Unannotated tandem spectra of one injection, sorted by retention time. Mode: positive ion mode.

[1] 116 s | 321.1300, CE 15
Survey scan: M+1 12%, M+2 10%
| M/Z | Relative |
| --- | --- |
| 131.0893 | 55 |
| 162.0907 | 100 |
| 177.0516 | 45 |
| 205.0159 | 78 |
| 245.1624 | 54 |
| 248.9873 | 95 |
| 249.1219 | 60 |
| 249.9970 | 47 |
| 263.0695 | 69 |
| 265.0194 | 50 |
| 281.0498 | 91 |
| 305.1795 | 55 |
| 305.1864 | 91 |
| 321.1269 | 96 |

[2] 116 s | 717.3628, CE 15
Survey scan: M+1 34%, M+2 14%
| M/Z | Relative |
| --- | --- |
| 162.9004 | 1 |
| 219.0636 | 1 |
| 262.1647 | 1 |
| 300.8150 | 1 |
| 472.5468 | 1 |
| 485.3171 | 1 |
| 551.7220 | 1 |
| 561.0498 | 1 |
| 575.4952 | 1 |
| 576.5071 | 2 |
| 620.1274 | 1 |
| 620.6935 | 1 |
| 659.6862 | 1 |
| 717.3641 | 100 |

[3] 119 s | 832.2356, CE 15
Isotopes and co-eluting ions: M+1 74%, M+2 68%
| M/Z | Relative |
| --- | --- |
| 147.0661 | 19 |
| 207.0327 | 18 |
| 221.0841 | 57 |
| 222.0848 | 8 |
| 266.9976 | 32 |
| 281.0502 | 71 |
| 282.0504 | 21 |
| 341.0199 | 13 |
| 355.0682 | 100 |
| 356.0686 | 27 |
| 357.0652 | 19 |
| 415.0348 | 12 |
| 429.0803 | 8 |
| 832.2381 | 11 |

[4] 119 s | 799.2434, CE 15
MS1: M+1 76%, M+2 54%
| M/Z | Relative |
| --- | --- |
| 121.0991 | 76 |
| 131.0350 | 73 |
| 133.0642 | 65 |
| 133.0754 | 76 |
| 339.8549 | 68 |
| 464.8581 | 74 |
| 469.1660 | 84 |
| 491.6981 | 100 |
| 584.4694 | 80 |
| 607.0350 | 72 |
| 625.8157 | 77 |
| 689.7280 | 84 |
| 702.8571 | 69 |
| 782.4872 | 86 |

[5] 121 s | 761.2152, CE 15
| M/Z | Relative |
| --- | --- |
| 149.0606 | 31 |
| 184.0736 | 85 |
| 209.0314 | 22 |
| 222.0828 | 22 |
| 266.9969 | 21 |
| 281.0511 | 100 |
| 282.0528 | 45 |
| 283.0509 | 45 |
| 284.0482 | 19 |
| 341.0114 | 21 |
| 343.0167 | 82 |
| 416.0345 | 20 |
| 505.1008 | 21 |
| 761.2114 | 44 |

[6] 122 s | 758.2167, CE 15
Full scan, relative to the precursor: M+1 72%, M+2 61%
| M/Z | Relative |
| --- | --- |
| 147.0664 | 23 |
| 184.0732 | 28 |
| 207.0321 | 19 |
| 221.0848 | 37 |
| 281.0500 | 100 |
| 282.0512 | 29 |
| 283.0486 | 18 |
| 326.9638 | 15 |
| 341.0167 | 45 |
| 342.0202 | 16 |
| 355.0696 | 15 |
| 415.0334 | 19 |
| 429.0867 | 23 |
| 758.2209 | 17 |

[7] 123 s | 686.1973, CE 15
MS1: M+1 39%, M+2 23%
| M/Z | Relative |
| --- | --- |
| 132.0050 | 30 |
| 147.0649 | 31 |
| 207.0303 | 30 |
| 222.0837 | 25 |
| 266.9990 | 34 |
| 341.0162 | 100 |
| 342.0113 | 31 |
| 342.0184 | 32 |
| 343.0145 | 44 |
| 355.0651 | 26 |
| 357.0636 | 47 |
| 429.0858 | 24 |
| 430.0940 | 30 |
| 431.0805 | 33 |

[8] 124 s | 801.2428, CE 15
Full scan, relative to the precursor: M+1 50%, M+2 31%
| M/Z | Relative |
| --- | --- |
| 184.0755 | 43 |
| 207.0333 | 100 |
| 216.1281 | 91 |
| 313.1684 | 50 |
| 443.3553 | 39 |
| 467.3448 | 47 |
| 535.9697 | 45 |
| 551.2134 | 43 |
| 629.2137 | 42 |
| 674.7133 | 40 |
| 713.7867 | 49 |
| 732.3517 | 38 |
| 773.6501 | 40 |
| 791.5042 | 57 |

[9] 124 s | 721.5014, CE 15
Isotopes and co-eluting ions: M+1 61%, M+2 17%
| M/Z | Relative |
| --- | --- |
| 114.8947 | 28 |
| 153.0919 | 33 |
| 291.2371 | 24 |
| 325.7223 | 28 |
| 350.2642 | 23 |
| 372.6578 | 23 |
| 379.2646 | 33 |
| 385.9850 | 23 |
| 481.8719 | 28 |
| 571.9017 | 37 |
| 585.2889 | 45 |
| 661.3253 | 38 |
| 706.4656 | 25 |
| 721.4984 | 100 |

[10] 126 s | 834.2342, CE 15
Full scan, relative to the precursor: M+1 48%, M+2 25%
| M/Z | Relative |
| --- | --- |
| 147.0661 | 14 |
| 221.0842 | 61 |
| 266.9978 | 34 |
| 281.0509 | 100 |
| 282.0500 | 45 |
| 283.0509 | 17 |
| 341.0163 | 23 |
| 342.0160 | 21 |
| 343.0169 | 13 |
| 355.0679 | 96 |
| 356.0685 | 67 |
| 357.0687 | 59 |
| 415.0377 | 13 |
| 834.2296 | 34 |

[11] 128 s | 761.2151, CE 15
| M/Z | Relative |
| --- | --- |
| 147.0643 | 54 |
| 184.0748 | 33 |
| 209.0300 | 34 |
| 221.0838 | 57 |
| 222.0856 | 25 |
| 227.0452 | 27 |
| 281.0487 | 97 |
| 282.0501 | 77 |
| 283.0474 | 100 |
| 284.0521 | 29 |
| 341.0180 | 44 |
| 342.0169 | 56 |
| 343.0128 | 76 |
| 761.2243 | 45 |

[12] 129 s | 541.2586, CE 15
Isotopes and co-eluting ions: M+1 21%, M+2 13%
| M/Z | Relative |
| --- | --- |
| 112.8949 | 2 |
| 127.0718 | 2 |
| 133.0840 | 1 |
| 171.1426 | 1 |
| 176.8761 | 1 |
| 187.0295 | 1 |
| 203.0659 | 2 |
| 212.8441 | 1 |
| 269.1796 | 3 |
| 283.2603 | 2 |
| 392.9200 | 1 |
| 520.2624 | 1 |
| 528.0286 | 1 |
| 541.2581 | 100 |

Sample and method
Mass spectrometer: Waters SYNAPT G2-S
